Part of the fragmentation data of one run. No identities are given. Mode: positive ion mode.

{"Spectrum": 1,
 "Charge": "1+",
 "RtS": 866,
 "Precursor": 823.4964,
 "peak_list": [[127.0152, 9], [227.0681, 17], [245.0938, 8], [253.0720, 2], [300.1294, 2], [309.2786, 8], [339.2891, 33], [401.2083, 13], [465.2971, 70], [518.2899, 2], [527.2179, 5], [549.2725, 2], [604.3245, 3], [605.3372, 2], [639.4380, 72], [766.4456, 3], [767.4419, 8], [823.4873, 100]]}

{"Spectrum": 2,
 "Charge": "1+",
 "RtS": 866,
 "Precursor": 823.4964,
 "peak_list": [[465.2501, 19], [604.3196, 2], [639.4514, 19], [764.1388, 3], [765.4402, 100], [766.4982, 2]]}

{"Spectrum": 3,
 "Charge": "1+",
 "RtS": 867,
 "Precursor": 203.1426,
 "peak_list": [[95.1201, 6], [107.1157, 4], [123.1222, 16], [135.0896, 6], [143.1844, 42], [145.1914, 41], [147.1537, 17], [157.1662, 6], [161.0386, 66], [161.9894, 17], [175.1389, 100], [175.8529, 4], [185.1350, 53]]}

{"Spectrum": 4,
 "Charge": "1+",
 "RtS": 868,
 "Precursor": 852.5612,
 "peak_list": [[465.3012, 7], [589.3404, 2], [634.3466, 3], [639.5564, 15], [720.3696, 2], [764.2766, 4], [765.4482, 100], [767.3992, 2], [794.7334, 5], [796.5134, 12], [808.7943, 3], [816.4140, 3], [834.5809, 30], [835.5850, 4]]}

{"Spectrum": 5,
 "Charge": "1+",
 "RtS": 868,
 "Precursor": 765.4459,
 "peak_list": [[95.0853, 2], [101.0597, 3], [127.0154, 68], [179.0467, 4], [189.0310, 20], [197.0575, 7], [213.0526, 3], [227.0680, 80], [241.0625, 8], [245.0938, 55], [301.1563, 6], [309.2787, 32], [339.2892, 100], [401.2086, 67], [465.2971, 96], [527.2166, 3], [639.4379, 86], [765.4384, 5]]}

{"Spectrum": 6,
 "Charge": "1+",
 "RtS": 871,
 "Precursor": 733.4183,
 "peak_list": [[433.2698, 100], [433.9521, 2], [495.1801, 18], [677.3469, 17]]}

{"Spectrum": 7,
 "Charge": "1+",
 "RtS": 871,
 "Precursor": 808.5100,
 "peak_list": [[152.0067, 7], [153.0105, 1], [219.1743, 4], [220.1777, 3], [241.1565, 4], [242.1596, 3], [370.1736, 13], [371.1768, 14], [372.1796, 5], [588.3411, 3], [589.3444, 10], [590.3471, 9], [808.5141, 100]]}

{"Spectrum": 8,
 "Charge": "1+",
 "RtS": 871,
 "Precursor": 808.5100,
 "peak_list": [[241.1400, 8], [242.1370, 6], [370.1589, 43], [371.1522, 43], [372.1368, 15], [588.3835, 32], [589.3403, 100], [590.3063, 80]]}

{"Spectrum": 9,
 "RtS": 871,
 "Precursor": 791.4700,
 "peak_list": [[102.9665, 17], [132.0315, 15], [219.1727, 33], [226.1863, 20], [257.9596, 15], [304.7545, 17], [354.2004, 100], [355.2051, 28], [447.7244, 15], [454.8956, 14], [490.9258, 18], [532.6877, 14], [572.3661, 59], [573.3717, 57], [636.3376, 15], [693.8376, 18], [698.2300, 16], [763.5585, 15]]}

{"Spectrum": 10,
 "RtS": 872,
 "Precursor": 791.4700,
 "peak_list": [[219.1040, 16], [225.1216, 39], [226.1129, 8], [353.4179, 8], [354.1372, 80], [355.0601, 31], [553.2802, 6], [571.5834, 6], [572.3174, 100], [573.2495, 55], [598.0541, 7], [706.8126, 6], [733.4256, 42], [747.5159, 6], [755.3831, 7], [770.5297, 6], [773.5438, 20], [774.5302, 12]]}

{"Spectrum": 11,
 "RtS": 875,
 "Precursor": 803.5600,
 "peak_list": [[203.1534, 6], [204.1291, 5], [219.1298, 100], [220.1140, 72], [221.1117, 16], [561.1904, 4], [562.2559, 3], [729.7778, 5], [730.5099, 11], [784.3394, 3], [785.5018, 17], [786.3932, 60]]}

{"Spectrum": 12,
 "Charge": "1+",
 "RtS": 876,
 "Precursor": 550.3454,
 "peak_list": [[253.0791, 95], [255.2316, 8], [279.0949, 18], [324.2894, 4], [550.3454, 100]]}

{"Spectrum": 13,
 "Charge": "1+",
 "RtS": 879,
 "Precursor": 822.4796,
 "peak_list": [[257.1557, 4], [370.1301, 15], [386.2049, 7], [518.2805, 5], [548.2175, 5], [588.2343, 11], [603.7643, 4], [604.3945, 61], [737.1399, 7], [762.0482, 7], [763.6330, 12], [764.5847, 19], [766.3484, 100], [786.2099, 4], [794.4560, 29], [803.4847, 3], [804.4230, 5], [805.4797, 3]]}

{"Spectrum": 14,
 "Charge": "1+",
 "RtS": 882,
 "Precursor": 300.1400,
 "peak_list": [[81.0133, 15], [83.9943, 6], [106.1042, 10], [138.1659, 6], [161.0182, 13], [168.1230, 24], [181.0786, 6], [186.1703, 13], [232.0300, 11], [239.0952, 12], [239.9976, 25], [241.1944, 7], [242.0401, 15], [242.8607, 8], [258.2672, 45], [263.2200, 8], [282.0485, 39], [283.1060, 100]]}

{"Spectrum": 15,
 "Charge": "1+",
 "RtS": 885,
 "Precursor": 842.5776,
 "peak_list": [[407.3223, 37], [535.2784, 19], [670.0334, 17], [698.9237, 18], [740.4365, 24], [757.0739, 66], [758.2099, 23], [782.4566, 33], [783.4045, 23], [784.2559, 100], [785.0547, 44], [786.2167, 19], [797.7181, 65], [798.7949, 37], [806.4417, 60], [824.5030, 88], [825.3335, 53], [833.0986, 23]]}

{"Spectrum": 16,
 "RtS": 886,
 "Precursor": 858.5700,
 "peak_list": [[713.0276, 19], [742.4213, 28], [764.6089, 18], [772.9460, 61], [774.1400, 56], [776.7874, 24], [798.3409, 75], [799.4821, 51], [800.4347, 100], [801.3295, 21], [802.5428, 26], [813.9515, 22], [814.9636, 27], [822.1424, 72], [826.6573, 29], [840.4083, 77], [841.3851, 57], [842.2061, 21]]}

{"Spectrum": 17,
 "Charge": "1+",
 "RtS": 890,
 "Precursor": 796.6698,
 "peak_list": [[182.0324, 6], [313.1201, 3], [314.1263, 13], [369.1827, 8], [370.1891, 13], [440.1346, 50], [441.1388, 3], [482.5065, 18], [496.1971, 57], [497.1999, 4], [614.6006, 4], [670.6630, 100]]}

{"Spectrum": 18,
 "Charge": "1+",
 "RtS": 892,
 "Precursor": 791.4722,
 "peak_list": [[195.0416, 26], [282.2797, 4], [370.0086, 3], [433.2712, 100], [439.1290, 41], [451.0774, 4], [495.1917, 42], [513.8491, 3], [566.0565, 3]]}

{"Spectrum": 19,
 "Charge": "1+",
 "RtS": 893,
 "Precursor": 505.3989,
 "peak_list": [[114.9491, 4], [174.1101, 4], [185.8114, 3], [205.1284, 6], [206.1334, 100], [207.1372, 60], [291.3568, 4], [371.1607, 6], [385.2719, 11]]}

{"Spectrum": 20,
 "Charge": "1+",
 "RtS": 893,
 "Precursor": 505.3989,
 "peak_list": [[205.1717, 4], [206.0956, 100], [207.1504, 75], [385.2356, 15], [407.2715, 59], [408.3215, 10], [420.8405, 6], [444.9489, 10], [445.8836, 9], [447.0397, 13], [461.9491, 7], [469.1981, 5], [470.2449, 4], [473.3620, 8], [487.3239, 31], [488.4134, 13], [496.8358, 30], [497.4528, 11]]}

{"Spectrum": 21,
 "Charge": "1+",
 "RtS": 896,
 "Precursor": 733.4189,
 "peak_list": [[433.2238, 100], [433.8630, 3], [495.0999, 17], [677.2953, 18]]}

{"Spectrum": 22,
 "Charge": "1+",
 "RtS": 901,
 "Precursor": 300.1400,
 "peak_list": [[88.0857, 3], [123.1214, 2], [148.1856, 2], [193.0411, 3], [200.1646, 3], [215.0063, 5], [219.2295, 4], [224.9860, 5], [226.2071, 6], [240.0944, 8], [242.1443, 3], [254.2512, 5], [255.2388, 2], [256.1989, 2], [258.9726, 3], [264.1749, 4], [283.2381, 18], [300.1437, 100]]}

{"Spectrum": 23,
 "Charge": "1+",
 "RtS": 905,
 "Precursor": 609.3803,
 "peak_list": [[135.0798, 32], [217.2205, 15], [219.0436, 15], [221.1071, 69], [229.8367, 15], [232.7417, 16], [265.2379, 15], [269.8480, 14], [307.1082, 21], [329.0022, 16], [363.1724, 100], [383.1212, 20], [383.2726, 17], [419.2331, 27], [425.3037, 15], [493.8767, 15]]}

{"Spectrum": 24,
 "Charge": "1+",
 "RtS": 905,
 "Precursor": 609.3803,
 "peak_list": [[221.1321, 61], [327.1855, 13], [363.1586, 19], [418.0433, 15], [419.0865, 100], [470.3300, 15], [475.2800, 74], [546.2828, 15], [548.5056, 19], [549.3695, 23], [551.3164, 21], [552.4025, 14], [553.3489, 21], [573.3099, 19], [577.4171, 16], [590.6926, 25], [591.4771, 51], [592.4264, 40]]}

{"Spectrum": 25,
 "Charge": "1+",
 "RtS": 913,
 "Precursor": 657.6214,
 "peak_list": [[221.1073, 20], [247.1228, 3], [269.0741, 20], [290.1650, 4], [295.0895, 4], [309.1814, 2], [313.1224, 1], [338.1319, 10], [357.1488, 7], [608.6495, 6], [609.6552, 52], [657.6227, 100]]}

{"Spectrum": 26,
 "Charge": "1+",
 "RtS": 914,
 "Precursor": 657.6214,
 "peak_list": [[221.0954, 8], [269.0411, 9], [290.1212, 3], [313.1373, 3], [338.1006, 12], [357.1886, 3], [608.7086, 7], [609.6657, 100], [610.6398, 2], [657.6301, 82]]}

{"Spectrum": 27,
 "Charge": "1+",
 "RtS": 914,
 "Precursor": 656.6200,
 "peak_list": [[221.1072, 21], [247.1230, 3], [269.0740, 19], [290.1647, 4], [295.0897, 4], [309.1816, 2], [313.1232, 1], [338.1319, 10], [357.1486, 7], [607.6434, 3], [608.6495, 54], [656.6159, 100]]}

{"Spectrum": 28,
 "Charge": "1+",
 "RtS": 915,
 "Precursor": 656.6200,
 "peak_list": [[221.0748, 10], [269.0495, 12], [290.1171, 3], [295.0167, 2], [313.1949, 3], [338.1112, 14], [357.2038, 4], [607.7650, 7], [608.6621, 100], [609.6298, 25], [656.6191, 83]]}

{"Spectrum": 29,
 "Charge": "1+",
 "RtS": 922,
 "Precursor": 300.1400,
 "peak_list": [[150.1961, 8], [161.0620, 8], [171.2070, 9], [181.1664, 10], [190.8379, 11], [196.9335, 15], [199.2073, 13], [228.1782, 17], [241.0011, 39], [242.2097, 9], [244.2395, 10], [252.1832, 18], [254.1882, 12], [257.9999, 10], [258.9903, 28], [268.2194, 22], [282.2733, 87], [283.1820, 100]]}

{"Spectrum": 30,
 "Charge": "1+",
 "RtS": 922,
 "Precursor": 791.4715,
 "peak_list": [[112.0770, 3], [136.9038, 2], [187.8143, 2], [209.8083, 2], [247.7206, 2], [313.1168, 4], [369.1821, 10], [419.2543, 7], [439.1270, 36], [470.3126, 2], [495.1900, 62], [526.5536, 3], [607.4111, 100], [608.4229, 3], [733.4171, 10], [791.4696, 5]]}

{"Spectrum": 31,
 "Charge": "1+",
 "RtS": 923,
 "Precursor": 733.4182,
 "peak_list": [[147.1169, 4], [179.0469, 4], [181.0261, 21], [195.0418, 4], [209.0574, 3], [283.1095, 6], [313.1200, 36], [369.1827, 34], [383.0661, 4], [419.2562, 33], [420.2595, 3], [439.1284, 80], [440.1323, 6], [495.1913, 70], [496.1937, 7], [551.3502, 5], [607.4125, 100], [608.4164, 17]]}

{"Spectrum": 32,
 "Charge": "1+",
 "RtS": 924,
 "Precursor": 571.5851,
 "peak_list": [[227.0637, 8], [253.0794, 1], [271.1121, 5], [552.5691, 1], [553.5756, 3], [554.3510, 1], [571.5854, 100]]}

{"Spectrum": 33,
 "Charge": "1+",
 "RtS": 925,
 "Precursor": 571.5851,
 "peak_list": [[227.0209, 39], [228.1097, 8], [271.0389, 34], [552.5614, 17], [553.5383, 100], [554.4986, 53], [562.8885, 19]]}

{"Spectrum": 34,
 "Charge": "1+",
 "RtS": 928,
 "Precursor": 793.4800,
 "peak_list": [[125.0709, 5], [184.0733, 9], [279.7821, 5], [324.3657, 5], [333.1635, 6], [418.2413, 5], [439.1274, 18], [440.1306, 28], [441.1310, 11], [495.1909, 31], [496.1946, 45], [497.1946, 30], [588.3618, 6], [607.4182, 15], [608.4157, 40], [609.4179, 100], [725.7280, 5], [735.4185, 10]]}

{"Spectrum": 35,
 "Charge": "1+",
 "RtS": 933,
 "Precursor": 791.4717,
 "peak_list": [[120.9661, 20], [294.7576, 5], [339.0549, 5], [362.2803, 7], [369.1832, 6], [383.2619, 6], [384.2598, 10], [388.3518, 8], [430.2673, 11], [431.2705, 11], [439.1261, 28], [482.2297, 5], [483.1373, 5], [495.1902, 69], [593.4734, 5], [607.4116, 100], [733.4198, 16], [791.4601, 8]]}

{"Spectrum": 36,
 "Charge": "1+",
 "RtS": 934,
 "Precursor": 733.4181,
 "peak_list": [[147.1167, 3], [179.0467, 3], [181.0260, 18], [195.0417, 3], [209.0572, 2], [283.1091, 5], [313.1196, 32], [369.1823, 29], [383.0651, 3], [419.2556, 31], [439.1280, 70], [495.1906, 64], [551.3499, 5], [607.4115, 100]]}

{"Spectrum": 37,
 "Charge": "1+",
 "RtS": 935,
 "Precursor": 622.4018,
 "peak_list": [[221.0545, 8], [253.0313, 16], [269.0236, 9], [290.1519, 3], [311.3427, 3], [312.0759, 3], [338.0686, 13], [356.0948, 5], [574.3847, 100]]}

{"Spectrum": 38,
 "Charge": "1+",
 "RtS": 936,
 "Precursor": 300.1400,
 "peak_list": [[108.0004, 8], [145.1153, 12], [155.0780, 11], [170.0987, 9], [182.2193, 20], [184.1782, 10], [221.0768, 14], [239.3029, 16], [240.1923, 17], [241.2746, 25], [242.0805, 13], [243.0078, 8], [244.2093, 16], [252.8778, 16], [258.2044, 22], [277.1897, 18], [280.2616, 15], [283.2010, 100]]}

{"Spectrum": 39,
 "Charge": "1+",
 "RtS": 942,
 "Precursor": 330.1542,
 "peak_list": [[73.0616, 10], [145.0779, 20], [186.1151, 100], [200.1286, 7], [207.2600, 13], [213.1231, 6], [231.1664, 8], [254.0244, 5], [255.1314, 10], [258.1587, 17], [268.3386, 19], [270.2510, 60], [270.9712, 20], [272.1787, 23], [273.1939, 12], [274.2216, 5], [312.3149, 49], [313.1172, 17]]}

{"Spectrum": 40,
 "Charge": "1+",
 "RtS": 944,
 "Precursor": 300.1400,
 "peak_list": [[108.1085, 2], [149.1584, 4], [165.1696, 3], [229.2173, 3], [232.1225, 1], [239.1878, 1], [240.2629, 13], [241.1397, 6], [242.0955, 2], [244.2016, 3], [245.0854, 7], [253.9357, 4], [258.2673, 3], [269.2870, 4], [272.3329, 3], [282.1454, 11], [283.3056, 29], [300.1393, 100]]}

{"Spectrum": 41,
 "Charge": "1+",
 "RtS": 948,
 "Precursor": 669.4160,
 "peak_list": [[313.3098, 2], [368.2681, 2], [371.0763, 3], [470.3151, 3], [557.0782, 9], [608.7604, 4], [611.3915, 32], [612.0776, 3], [613.3296, 100], [625.5946, 2], [631.3688, 3], [651.1332, 10], [652.2598, 8], [669.4243, 78]]}

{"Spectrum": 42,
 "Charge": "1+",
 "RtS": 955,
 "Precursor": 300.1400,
 "peak_list": [[150.8420, 5], [154.0728, 7], [167.9317, 8], [208.2169, 8], [215.0472, 8], [222.0571, 11], [225.2100, 11], [232.1271, 6], [239.9334, 16], [241.1627, 18], [243.1152, 5], [252.2618, 4], [254.1941, 10], [255.1440, 11], [264.1208, 30], [265.1687, 22], [272.1901, 6], [282.1123, 100]]}

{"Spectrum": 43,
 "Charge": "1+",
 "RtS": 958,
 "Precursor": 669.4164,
 "peak_list": [[103.9414, 5], [181.0259, 21], [208.0039, 9], [283.1104, 14], [301.0997, 6], [313.1194, 26], [332.0062, 4], [369.1817, 90], [372.8211, 5], [396.4344, 6], [416.7515, 4], [447.6705, 5], [499.2407, 6], [517.5415, 5], [557.2048, 51], [613.2675, 100]]}

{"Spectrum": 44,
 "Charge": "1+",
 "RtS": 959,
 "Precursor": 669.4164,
 "peak_list": [[369.2126, 10], [493.4451, 2], [548.3501, 3], [557.2938, 4], [584.1267, 4], [584.8701, 4], [606.4066, 4], [608.9627, 3], [611.2654, 7], [613.2256, 100], [614.2402, 3], [623.5966, 3], [633.2761, 3], [637.5533, 3], [641.6409, 4], [650.7016, 4], [651.4797, 9], [652.3934, 9]]}

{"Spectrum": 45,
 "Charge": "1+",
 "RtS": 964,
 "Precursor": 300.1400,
 "peak_list": [[69.0628, 8], [168.1241, 11], [171.1249, 4], [187.0681, 5], [215.1352, 8], [225.1959, 7], [226.2389, 16], [240.0032, 17], [241.0493, 5], [242.2390, 13], [243.8386, 9], [254.2322, 23], [264.0698, 10], [265.1353, 9], [272.2165, 15], [282.2043, 80], [283.2176, 100], [285.1910, 4]]}

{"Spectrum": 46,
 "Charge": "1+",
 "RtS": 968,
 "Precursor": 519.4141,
 "peak_list": [[107.0492, 5], [127.9885, 4], [131.1463, 4], [179.1053, 7], [219.1064, 34], [220.1096, 37], [221.1118, 9], [234.0515, 5], [251.1325, 84], [252.1362, 100], [253.1382, 64], [275.7649, 4], [277.0790, 8], [298.7437, 4], [357.1434, 5], [385.1775, 5], [453.8268, 4], [501.3300, 26]]}

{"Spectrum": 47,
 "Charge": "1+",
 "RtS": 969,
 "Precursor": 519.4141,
 "peak_list": [[220.1552, 10], [221.1479, 6], [251.0946, 52], [252.0544, 100], [253.1767, 71], [281.0350, 7], [433.4517, 7], [459.1764, 15], [460.1614, 7], [461.1352, 15], [462.1402, 9], [474.9761, 6], [483.0921, 6], [487.3588, 7], [491.6697, 6], [501.2760, 57], [502.4099, 15], [505.2323, 7]]}

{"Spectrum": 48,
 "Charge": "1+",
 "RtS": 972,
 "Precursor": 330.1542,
 "peak_list": [[145.0847, 22], [186.0477, 100], [207.1457, 33], [237.1592, 10], [238.2080, 18], [254.0994, 15], [255.1968, 13], [256.3000, 8], [258.1486, 19], [267.2475, 9], [268.2590, 62], [269.1380, 12], [270.1804, 86], [272.1485, 39], [288.3089, 19], [311.2230, 28], [312.1479, 66], [313.1034, 47]]}

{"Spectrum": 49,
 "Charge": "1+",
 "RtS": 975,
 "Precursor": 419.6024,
 "peak_list": [[100.1119, 100], [119.1289, 11]]}

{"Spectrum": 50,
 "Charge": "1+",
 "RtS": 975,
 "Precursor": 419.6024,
 "peak_list": [[100.1279, 100], [119.1274, 6], [127.0994, 4], [149.0450, 4], [275.1477, 8], [347.2140, 19]]}

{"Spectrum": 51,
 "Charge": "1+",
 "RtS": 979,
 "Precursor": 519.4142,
 "peak_list": [[237.1015, 8], [251.0638, 8], [281.1451, 11], [285.9305, 7], [403.1380, 7], [425.0074, 9], [433.6813, 11], [459.2750, 21], [461.1391, 33], [462.0699, 21], [475.0681, 6], [476.8163, 12], [483.2593, 15], [484.4339, 9], [486.4649, 14], [487.3604, 100], [501.3779, 76], [502.4193, 21]]}

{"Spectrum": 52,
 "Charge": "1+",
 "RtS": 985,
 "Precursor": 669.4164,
 "peak_list": [[253.0600, 2], [437.5236, 2], [507.4144, 2], [537.3250, 3], [583.3176, 2], [605.8918, 2], [609.5776, 4], [611.2749, 100], [611.9545, 3], [613.4049, 41], [651.5539, 3]]}

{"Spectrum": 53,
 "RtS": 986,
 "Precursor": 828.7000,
 "peak_list": [[127.0154, 6], [128.0218, 4], [228.0742, 14], [245.0937, 5], [246.0999, 4], [402.2151, 11], [527.5421, 3], [528.2275, 4], [528.5484, 98], [702.6890, 100]]}

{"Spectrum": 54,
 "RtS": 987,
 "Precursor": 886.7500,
 "peak_list": [[527.5280, 2], [528.4944, 21], [702.6760, 24], [827.8345, 12], [828.6835, 100]]}

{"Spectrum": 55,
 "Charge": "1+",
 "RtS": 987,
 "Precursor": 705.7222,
 "peak_list": [[97.1011, 4], [109.1015, 3], [111.1171, 3], [184.0732, 54], [185.0770, 8], [331.3361, 5], [340.3570, 100], [349.3455, 11], [366.3727, 18]]}

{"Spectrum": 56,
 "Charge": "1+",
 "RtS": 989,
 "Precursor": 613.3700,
 "peak_list": [[444.1798, 9], [445.1830, 9], [499.2382, 6], [500.2428, 48], [501.2455, 100], [556.3053, 5], [557.3084, 26], [613.3712, 2]]}

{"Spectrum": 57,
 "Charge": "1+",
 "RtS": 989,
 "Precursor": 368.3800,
 "peak_list": [[97.0862, 3], [111.0992, 3], [164.1780, 3], [213.1953, 4], [227.2634, 4], [241.2737, 4], [255.2561, 4], [269.2736, 5], [270.2393, 3], [283.2682, 4], [284.2600, 3], [297.2485, 3], [298.2923, 3], [312.3194, 4], [332.3711, 37], [333.3649, 45], [350.3756, 73], [351.3675, 100]]}

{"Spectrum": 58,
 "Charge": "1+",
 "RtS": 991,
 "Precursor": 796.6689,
 "peak_list": [[195.0419, 20], [196.0479, 41], [246.0999, 2], [440.1345, 47], [441.1385, 2], [495.5175, 5], [496.1974, 33], [496.5223, 100]]}

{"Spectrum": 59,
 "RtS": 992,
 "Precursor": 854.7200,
 "peak_list": [[184.1071, 19], [222.0153, 13], [487.2087, 16], [488.4305, 10], [489.2952, 12], [509.4266, 9], [515.2675, 42], [728.8074, 11], [769.4836, 14], [795.1258, 14], [795.8631, 55], [796.7417, 71], [808.7001, 11], [818.4428, 24], [822.6896, 16], [836.6799, 15], [837.6772, 100], [845.0037, 10]]}

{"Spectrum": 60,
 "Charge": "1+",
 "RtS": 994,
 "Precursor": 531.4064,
 "peak_list": [[97.1276, 2], [111.1301, 10], [125.1190, 3], [167.1586, 5], [185.1796, 4], [273.1872, 43], [291.1739, 32], [345.2293, 100], [345.8582, 3], [512.7604, 4], [513.4177, 43]]}

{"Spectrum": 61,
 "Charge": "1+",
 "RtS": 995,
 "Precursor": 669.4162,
 "peak_list": [[368.1006, 4], [369.3172, 8], [370.3674, 4], [379.1545, 4], [399.4175, 3], [402.0199, 9], [443.2791, 5], [477.2935, 3], [489.6983, 3], [557.0701, 7], [608.6289, 7], [609.3906, 4], [611.3795, 58], [613.1926, 100], [633.5751, 6], [640.2786, 4], [651.6888, 25], [652.2906, 4]]}

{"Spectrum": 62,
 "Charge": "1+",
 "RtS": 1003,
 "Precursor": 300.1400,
 "peak_list": [[106.1100, 7], [168.1336, 12], [171.0955, 16], [194.0854, 12], [200.9903, 5], [206.1953, 13], [213.1512, 8], [230.1125, 12], [240.1282, 27], [241.0368, 12], [242.2635, 18], [243.2074, 6], [244.2002, 5], [245.1155, 49], [256.0966, 8], [266.3061, 19], [282.2927, 79], [283.2590, 100]]}

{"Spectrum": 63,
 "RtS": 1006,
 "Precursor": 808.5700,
 "peak_list": [[183.9980, 18], [222.0714, 4], [477.2716, 3], [537.3316, 15], [550.3420, 2], [606.4080, 4], [620.4914, 4], [621.4394, 29], [648.5450, 16], [649.4855, 55], [650.4359, 100], [666.4221, 23], [678.4742, 6], [694.4882, 3], [762.5829, 11]]}

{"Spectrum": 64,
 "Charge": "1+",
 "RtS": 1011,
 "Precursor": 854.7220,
 "peak_list": [[92.0320, 3], [107.9814, 4], [122.9316, 3], [155.1927, 3], [193.8314, 4], [195.0412, 11], [195.8347, 3], [196.0482, 13], [358.9092, 3], [440.1339, 31], [444.8181, 3], [446.8786, 4], [495.5138, 8], [496.1972, 45], [496.5221, 100], [617.3030, 3], [680.7205, 3], [796.6772, 10]]}

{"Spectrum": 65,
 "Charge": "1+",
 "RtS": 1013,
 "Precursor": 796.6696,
 "peak_list": [[195.0419, 18], [196.0480, 35], [440.1345, 44], [441.1386, 2], [495.5174, 6], [496.1974, 33], [496.5223, 100], [497.2002, 2]]}

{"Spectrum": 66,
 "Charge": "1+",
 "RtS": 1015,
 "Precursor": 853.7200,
 "peak_list": [[134.1263, 4], [143.0464, 4], [195.0426, 7], [196.0473, 13], [227.1998, 10], [245.2250, 5], [255.2316, 8], [369.0972, 4], [440.1341, 26], [477.9879, 4], [494.5103, 5], [495.5152, 100], [496.1958, 41], [509.2662, 10], [535.6428, 5], [569.2974, 5], [670.4860, 7], [795.6665, 10]]}

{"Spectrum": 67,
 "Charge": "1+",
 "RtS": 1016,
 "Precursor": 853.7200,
 "peak_list": [[495.5875, 5], [509.2589, 4], [793.6626, 3], [794.6634, 16], [795.6191, 100], [817.4523, 2], [835.4396, 3]]}

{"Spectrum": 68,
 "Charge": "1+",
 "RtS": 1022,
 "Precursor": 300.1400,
 "peak_list": [[108.0183, 7], [118.1340, 33], [142.0287, 15], [228.1375, 12], [239.2721, 45], [240.1371, 64], [241.0002, 25], [242.1325, 18], [243.0790, 50], [244.0380, 14], [257.9799, 57], [263.9995, 24], [270.1949, 27], [270.8800, 13], [282.3163, 82], [283.2032, 100]]}

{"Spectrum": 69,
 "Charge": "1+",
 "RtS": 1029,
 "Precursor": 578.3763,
 "peak_list": [[95.0853, 1], [253.0793, 63], [279.0951, 11], [283.2632, 5], [322.1370, 1], [352.3207, 3], [578.3769, 100]]}

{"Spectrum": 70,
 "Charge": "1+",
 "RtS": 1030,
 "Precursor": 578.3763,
 "peak_list": [[221.0761, 4], [253.0586, 100], [254.0461, 9], [265.2069, 3], [279.0505, 7], [283.3022, 3], [322.1804, 3], [352.3059, 5]]}

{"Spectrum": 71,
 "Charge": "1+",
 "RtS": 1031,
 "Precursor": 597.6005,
 "peak_list": [[210.0373, 1], [297.1278, 9], [298.1312, 1], [597.6016, 100]]}

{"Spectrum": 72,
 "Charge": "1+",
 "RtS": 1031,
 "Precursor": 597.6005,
 "peak_list": [[297.1293, 100], [298.1258, 21]]}

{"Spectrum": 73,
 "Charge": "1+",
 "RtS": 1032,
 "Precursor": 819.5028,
 "peak_list": [[116.8701, 2], [120.0271, 3], [184.0728, 6], [195.0415, 33], [196.0477, 2], [210.1250, 3], [227.2301, 2], [250.2118, 2], [439.1273, 42], [461.3019, 100], [493.0506, 3], [495.1906, 49], [576.4064, 3], [718.7182, 3]]}

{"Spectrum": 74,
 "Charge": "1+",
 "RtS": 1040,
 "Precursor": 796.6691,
 "peak_list": [[182.0323, 5], [313.1198, 2], [314.1261, 12], [369.1826, 7], [370.1889, 11], [440.1343, 45], [441.1389, 2], [482.5063, 16], [496.1968, 58], [497.1998, 3], [614.6002, 4], [670.6628, 100]]}

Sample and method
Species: Homo sapiens
MS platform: LTQ Velos ETD
Run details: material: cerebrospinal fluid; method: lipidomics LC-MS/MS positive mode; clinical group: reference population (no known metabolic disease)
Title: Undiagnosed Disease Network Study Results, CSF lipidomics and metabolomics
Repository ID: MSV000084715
